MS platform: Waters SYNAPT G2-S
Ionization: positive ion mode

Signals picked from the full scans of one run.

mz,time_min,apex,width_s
663.451,0.57,2.8e4,5
722.508,0.57,7.5e3,6
232.135,0.59,1.1e4,3
209.153,0.59,4.6e3,3
315.085,0.59,2.8e3,5
216.138,0.61,4.1e5,4
271.060,0.61,2.0e5,3
202.121,0.61,4.3e4,4
257.080,0.61,1.5e4,4
188.107,0.61,9.1e3,4
171.138,0.61,5.6e3,4
167.106,0.61,5.6e3,3
204.138,0.61,5.4e3,3
229.016,0.61,3.6e3,5
296.258,0.61,3.2e3,3
207.138,0.61,2.7e3,5
139.039,0.61,2.6e3,4
218.119,0.61,2.5e3,3
144.084,0.63,1.1e5,3
285.075,0.63,4.5e4,4
313.070,0.63,3.3e4,3
225.054,0.63,1.5e4,6
119.085,0.63,4.2e3,5
255.065,0.64,8.0e5,3
234.149,0.64,1.5e5,4
243.101,0.64,3.5e4,4
123.044,0.64,3.1e4,5
190.122,0.64,3.0e4,4
211.169,0.64,1.4e4,5
175.148,0.64,1.3e4,4
193.158,0.64,1.3e4,5
121.101,0.64,1.1e4,4
133.064,0.64,1.0e4,4
107.049,0.64,1.0e4,4
118.065,0.64,6.6e3,8
199.075,0.64,6.2e3,5
251.162,0.64,5.6e3,4
227.070,0.64,5.4e3,5
176.107,0.64,5.1e3,6
192.138,0.64,5.1e3,4
